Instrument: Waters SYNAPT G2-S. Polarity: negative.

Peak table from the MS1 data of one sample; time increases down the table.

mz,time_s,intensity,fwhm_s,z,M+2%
465.304,683,3.7e2,8,-,-
324.193,683,2.3e2,10,-,-
465.213,683,2.1e2,15,-,-
165.978,683,1.9e2,26,-,-
839.596,683,1.8e2,16,-,-
527.240,683,1.6e2,13,-,-
596.292,683,1.6e2,31,-,-
215.002,684,2.9e2,18,-,-
505.187,684,2.2e2,9,-,-
438.960,684,2.2e2,16,-,-
389.162,684,2.0e2,10,-,-
269.044,684,1.7e2,10,-,-
321.174,685,1.9e3,14,1,-
259.992,685,2.9e2,7,-,-
244.977,685,2.5e2,60,-,-
309.157,685,2.0e2,5,-,-
301.158,685,1.9e2,27,-,-
209.029,685,1.5e2,7,-,-
353.033,685,1.4e2,9,-,-
323.189,686,9.7e2,9,-,-
179.951,686,2.5e2,7,-,-
595.295,686,2.4e2,14,-,-
489.215,687,7.3e2,8,-,-
776.499,687,4.7e2,11,-,-
399.196,687,3.4e2,8,-,-
521.156,687,2.4e2,6,-,-
393.105,687,2.0e2,11,-,-
171.957,687,1.8e2,32,-,-
134.036,687,1.8e2,28,-,-
200.998,687,1.7e2,8,-,-
378.011,687,1.7e2,17,-,-
904.568,687,1.7e2,18,-,-
442.259,688,4.2e2,10,-,-
377.143,688,3.4e2,7,-,-
230.997,688,2.3e2,19,-,-
369.175,688,2.2e2,6,-,-
378.157,688,2.1e2,14,-,-
555.045,688,1.5e2,5,-,-
361.167,689,1.1e3,8,1,-
411.221,689,6.6e2,5,-,-
481.303,689,2.1e2,8,-,-
384.192,689,1.5e2,8,-,-
415.166,689,1.4e2,8,-,-
270.931,690,3.1e2,14,-,-
777.503,690,1.9e2,16,-,-
386.238,690,1.5e2,10,-,-
152.939,690,1.5e2,19,-,-
441.253,691,1.6e3,10,1,-
774.546,691,2.3e2,7,-,-
244.979,691,2.0e2,7,-,-
260.988,691,1.9e2,52,-,-
228.978,692,2.2e2,24,-,-
381.173,692,2.0e2,16,-,-
248.974,692,1.6e2,25,-,-
485.279,694,1.1e3,9,1,-
165.980,694,2.5e2,11,-,-
409.236,694,1.6e2,33,-,-
195.040,694,1.5e2,15,-,-
124.943,694,1.4e2,10,-,-
313.172,695,6.6e2,11,-,-
120.056,695,2.6e2,10,-,-
179.035,695,2.5e2,30,-,-
124.945,695,2.5e2,15,-,-
417.237,695,1.8e2,16,-,-
103.014,695,1.8e2,11,-,-
529.306,696,6.4e2,11,1,-
121.029,696,5.2e2,33,-,-
483.214,696,3.7e2,13,-,-
214.967,696,2.6e2,9,-,-
529.068,696,2.0e2,20,-,-
617.359,696,1.7e2,11,-,-
793.406,696,1.6e2,11,-,-
180.956,696,1.5e2,23,-,-
573.330,697,3.6e2,11,-,-
212.986,698,2.9e2,21,-,-
369.126,698,1.4e2,9,-,-
282.992,698,1.4e2,11,-,-
379.156,699,8.9e2,20,-,-
812.583,699,1.8e2,20,-,-
401.000,699,1.6e2,8,-,-
367.216,700,8.1e2,8,1,-
775.545,700,1.9e2,15,-,-
106.040,701,4.1e2,19,-,-
417.183,701,2.5e2,11,-,-
129.975,701,1.8e2,17,-,-
484.276,701,1.5e2,29,-,-
216.854,702,2.0e2,10,-,-
380.157,703,2.5e2,13,-,-
499.188,703,2.0e2,25,-,-
218.998,703,2.0e2,59,-,-
235.102,703,1.5e2,8,-,-
313.176,705,3.5e2,14,-,-
356.161,705,3.5e2,11,-,-
395.130,705,3.0e2,13,-,-
314.167,705,2.5e2,11,-,-
380.163,705,2.5e2,10,-,-
521.240,705,1.4e2,11,-,-
118.924,705,1.4e2,35,-,-
131.036,706,5.9e2,14,-,-
183.011,706,4.1e2,20,-,-
159.067,706,2.5e2,25,-,-
124.052,706,1.8e2,21,-,-
200.996,706,1.8e2,16,-,-
323.170,707,2.3e2,8,-,-
155.036,707,1.9e2,23,-,-
168.990,707,1.8e2,8,-,-
130.040,708,4.9e2,11,-,-
254.956,708,3.0e2,6,-,-
122.034,708,2.0e2,15,-,-
215.002,708,1.8e2,13,-,-
281.975,708,1.5e2,9,-,-
107.036,708,1.4e2,10,-,-
405.193,709,3.7e2,7,-,-
640.628,709,2.3e2,6,-,-
157.051,709,2.2e2,17,-,-
184.062,709,1.4e2,6,-,-
198.945,709,1.4e2,20,-,-
411.243,710,4.4e2,9,-,-
145.051,710,3.7e2,13,-,-
172.062,710,2.4e2,12,-,-
182.048,710,2.1e2,5,-,-
224.961,710,2.1e2,17,-,-
148.062,710,1.8e2,7,-,-
595.289,711,3.5e2,31,-,-
158.047,711,2.9e2,8,-,-
120.056,711,2.8e2,16,-,-
244.976,711,2.4e2,55,-,-
143.036,712,2.1e2,9,-,-
230.996,712,2.0e2,32,-,-
204.980,712,1.4e2,12,-,-
307.195,713,1.2e3,11,1,-
147.067,713,4.2e2,16,-,-
133.051,713,3.0e2,20,-,-
179.951,713,1.9e2,17,-,-
161.047,713,1.6e2,13,-,-
499.189,713,1.5e2,12,-,-
279.233,714,4.6e2,40,1,-
200.988,714,4.6e2,12,-,-
525.041,714,2.6e2,11,-,-
163.062,714,2.2e2,12,-,-
812.577,714,1.6e2,12,-,-
254.958,716,3.4e2,19,-,-
340.206,716,1.4e2,9,-,-
327.179,716,1.4e2,7,-,-
776.561,716,1.4e2,24,-,-
483.273,717,4.4e2,32,-,-
109.934,717,4.4e2,8,-,-
197.950,717,1.9e2,14,-,-
837.597,717,1.6e2,8,-,-
165.019,717,1.5e2,17,-,-
455.269,718,2.3e2,12,-,-
282.991,718,2.0e2,14,-,-
140.983,718,1.6e2,14,-,-
199.006,719,1.6e2,18,-,-
206.966,719,1.4e2,12,-,-
416.229,721,6.7e2,56,-,-
187.007,721,1.8e2,23,-,-
321.212,722,2.3e2,14,-,-
257.026,722,1.5e2,7,-,-
189.039,723,6.5e2,33,-,-
205.013,723,3.4e2,31,-,-
499.296,723,1.5e2,7,-,-
813.578,723,1.4e2,7,-,-
383.190,724,3.6e2,16,-,-
483.216,724,2.6e2,13,-,-
148.052,724,1.6e2,8,-,-
839.604,724,1.4e2,10,-,-
836.574,725,4.3e2,13,-,-
187.097,725,3.0e2,14,-,-
214.968,725,2.5e2,14,-,-
228.980,725,2.4e2,8,-,-
149.994,725,2.1e2,21,-,-
837.588,727,2.5e2,34,1,-
307.192,727,2.5e2,8,-,-
160.018,727,2.1e2,25,-,-
168.991,728,2.8e2,8,-,-
838.596,728,2.7e2,12,-,-
218.986,728,2.6e2,40,-,-
529.065,728,1.9e2,9,-,-
152.939,728,1.7e2,19,-,-
802.564,728,1.7e2,22,-,-
316.948,728,1.6e2,11,-,-
269.045,728,1.6e2,11,-,-
828.577,728,1.6e2,35,-,-
449.220,728,1.5e2,8,-,-
187.009,729,2.0e2,6,-,-
322.047,729,1.8e2,15,-,-
310.178,729,1.6e2,15,-,-
183.004,730,1.6e2,19,-,-
117.928,730,1.4e2,18,-,-
194.971,731,1.4e2,7,-,-
349.000,732,2.3e2,14,-,-
195.041,732,1.6e2,27,-,-
340.203,732,1.4e2,11,-,-
393.172,733,6.2e2,18,1,-
131.036,733,4.3e2,10,-,-
166.002,733,2.0e2,20,-,-
264.934,733,1.9e2,27,-,-
198.947,733,1.7e2,16,-,-
485.282,733,1.6e2,12,-,-
812.587,734,3.0e2,12,-,-
417.231,734,2.1e2,5,-,-
922.615,734,1.8e2,4,-,-
187.006,735,1.6e2,11,-,-
599.320,735,1.5e2,11,-,-
183.012,736,3.4e2,9,-,-
595.288,737,3.3e2,10,-,-
266.150,737,2.5e2,8,-,-
118.924,737,1.4e2,17,-,-
425.258,739,9.1e2,12,1,-
112.985,739,4.7e2,40,-,-
397.226,739,2.8e2,23,-,-
353.197,739,2.5e2,9,-,-
124.051,739,2.2e2,26,-,-
270.933,739,2.2e2,14,-,-
529.073,739,2.0e2,8,-,-
316.950,740,1.6e2,7,-,-
253.051,740,1.4e2,12,-,-
183.010,741,3.7e2,12,-,-
351.222,741,3.4e2,10,-,-
122.035,741,2.3e2,21,-,-
307.192,741,1.6e2,13,-,-
327.125,742,2.0e2,11,-,-
423.987,742,1.8e2,13,-,-
321.210,743,1.5e3,14,-,-
383.193,743,3.2e2,7,-,-
431.199,743,2.5e2,20,-,-
426.263,743,2.3e2,7,-,-
312.170,743,1.6e2,22,-,-
121.052,743,1.5e2,6,-,-
327.187,744,4.9e2,26,-,-
279.163,744,3.1e2,15,-,-
134.036,744,2.5e2,22,-,-
170.046,744,2.3e2,12,-,-
159.031,744,1.8e2,22,-,-
340.201,744,1.7e2,9,-,-
836.572,745,2.6e2,8,-,-
322.212,746,4.0e2,11,-,-
136.050,746,1.6e2,19,-,-
228.009,747,3.6e2,7,-,-
155.036,747,2.6e2,15,-,-
529.067,747,2.4e2,11,-,-
132.056,747,1.4e2,14,-,-
425.363,748,5.2e2,5,-,-
469.282,748,5.0e2,9,1,-
349.206,748,4.2e2,10,-,-
770.512,748,3.9e2,12,-,-
208.987,748,2.1e2,7,-,-
681.530,748,1.9e2,12,-,-
383.188,749,4.1e2,7,-,-
165.979,749,2.7e2,30,-,-
362.236,749,1.6e2,18,-,-
103.014,749,1.5e2,13,-,-
158.082,751,2.1e2,22,-,-
381.174,751,2.0e2,8,-,-
469.286,752,4.0e2,13,1,-
212.984,752,2.3e2,7,-,-
653.500,752,1.9e2,9,-,-
771.520,752,1.8e2,10,-,-
182.046,752,1.6e2,10,-,-
483.212,752,1.5e2,9,-,-
254.958,753,3.3e2,11,-,-
310.176,753,2.2e2,7,-,-
208.989,753,2.2e2,12,-,-
320.034,753,2.1e2,28,-,-
206.986,754,2.3e2,12,-,-
858.562,754,2.3e2,18,-,-
165.998,754,2.3e2,14,-,-
391.227,755,3.3e2,14,-,-
193.086,756,2.6e2,13,-,-
218.999,756,2.2e2,9,-,-
341.143,756,2.0e2,25,-,-
134.035,756,1.9e2,13,-,-
120.056,757,3.7e2,10,-,-
218.996,757,3.2e2,9,-,-
200.996,757,3.1e2,10,-,-
183.950,757,2.6e2,5,-,-
320.934,757,1.4e2,19,-,-
483.272,758,3.6e2,17,-,-
381.234,758,2.5e2,6,-,-
423.982,758,1.8e2,7,-,-
117.928,758,1.3e2,12,-,-
187.097,759,2.9e2,16,-,-
172.099,759,1.5e2,11,-,-
173.997,760,2.9e2,21,-,-
282.992,760,1.7e2,47,-,-
349.003,761,3.5e2,13,-,-
327.127,761,1.8e2,38,-,-
395.247,763,2.8e2,20,-,-
837.579,763,2.3e2,18,-,-
170.047,763,2.0e2,8,-,-
230.996,763,1.7e2,38,-,-
225.054,763,1.5e2,17,-,-
466.917,763,1.4e2,9,-,-
872.686,764,2.7e2,12,1,-
279.165,764,2.2e2,13,-,-
132.057,764,2.1e2,11,-,-
199.007,764,1.8e2,19,-,-
146.047,764,1.5e2,8,-,-
793.403,764,1.5e2,12,-,-
266.959,764,1.4e2,24,-,-
251.995,764,1.4e2,17,-,-
163.062,764,1.4e2,16,-,-
441.254,765,2.1e2,5,-,-
178.050,765,2.0e2,8,-,-
195.039,765,1.6e2,13,-,-
312.172,765,1.4e2,12,-,-
106.040,766,5.0e2,24,-,-
228.980,766,3.5e2,5,-,-
557.338,766,1.6e2,10,-,-
144.044,767,2.0e2,20,-,-
159.067,767,1.5e2,29,-,-
117.020,767,1.4e2,29,-,-
424.980,767,1.4e2,14,-,-
145.051,768,3.5e2,38,-,-
174.078,768,2.3e2,27,-,-
182.046,768,1.9e2,10,-,-
268.036,769,2.2e2,14,-,-
599.323,769,1.8e2,6,-,-
316.948,769,1.6e2,11,-,-
481.423,770,3.4e2,7,-,-
353.035,770,2.8e2,12,-,-
809.560,770,2.3e2,12,-,-
381.232,770,2.1e2,14,-,-
812.578,770,2.1e2,19,-,-
377.248,770,2.0e2,6,-,-
808.560,770,1.6e2,15,-,-
481.430,771,3.6e2,8,-,-
835.573,771,1.7e2,11,-,-
332.920,771,1.5e2,13,-,-
320.936,772,1.9e2,11,-,-
335.021,772,1.6e2,16,-,-
340.203,773,8.0e2,23,1,-
407.187,773,2.7e2,25,-,-
257.027,773,1.4e2,23,-,-
365.236,775,4.3e2,11,-,-
179.036,775,2.9e2,4,-,-
341.202,775,2.6e2,18,-,-
439.384,775,1.4e2,11,-,-
439.379,776,4.8e2,4,-,-
439.962,776,1.7e2,17,-,-
158.082,776,1.5e2,11,-,-
146.036,776,1.4e2,14,-,-
834.568,777,3.3e2,20,-,-
148.051,777,2.6e2,16,-,-
808.550,778,3.7e2,15,-,-
141.022,778,1.5e2,12,-,-
248.974,778,1.4e2,11,-,-
383.190,779,3.9e2,22,-,-
836.581,779,3.1e2,31,1,-
860.590,779,3.0e2,10,1,-
667.523,779,1.9e2,13,-,-
268.039,779,1.5e2,8,-,-
259.997,780,2.8e2,17,-,-
286.987,780,2.1e2,10,-,-
136.892,780,1.8e2,43,-,-
119.050,780,1.5e2,6,-,-
307.195,780,1.5e2,13,-,-
860.582,781,2.2e2,23,1,-
209.029,781,2.0e2,21,-,-
195.038,781,1.6e2,8,-,-
191.951,782,2.1e2,30,-,-
253.051,783,1.5e2,8,-,-
187.099,784,2.2e2,17,-,-
320.939,784,1.7e2,6,-,-
234.976,784,1.5e2,12,-,-
182.047,784,1.4e2,12,-,-
341.195,786,1.9e2,13,-,-
172.098,786,1.5e2,10,-,-
178.050,786,1.5e2,10,-,-
131.036,787,5.8e2,18,-,-
120.056,787,4.9e2,19,-,-
147.067,787,4.6e2,18,-,-
143.037,787,3.3e2,6,-,-
148.063,787,1.7e2,7,-,-
157.052,788,4.0e2,23,-,-
133.052,788,3.3e2,22,-,-
383.187,789,2.7e2,14,-,-
209.080,789,1.6e2,52,-,-
316.949,789,1.5e2,14,-,-
106.041,790,5.6e2,20,-,-
122.035,790,2.6e2,17,-,-
116.025,791,4.0e2,13,-,-
158.047,791,3.7e2,20,-,-
218.999,791,3.1e2,18,-,-
172.063,791,3.0e2,25,-,-
865.504,791,1.7e2,13,-,-
151.012,793,4.3e2,12,-,-
184.062,793,2.0e2,5,-,-
397.229,793,1.8e2,21,-,-
186.078,793,1.7e2,7,-,-
356.160,794,1.9e2,9,-,-
353.202,795,3.6e2,7,-,-
125.929,795,3.3e2,30,-,-
218.986,795,2.4e2,6,-,-
409.263,795,2.3e2,5,-,-
136.051,795,1.4e2,22,-,-
266.151,796,5.3e2,9,-,-
168.002,796,4.2e2,13,-,-
135.970,796,4.1e2,5,-,-
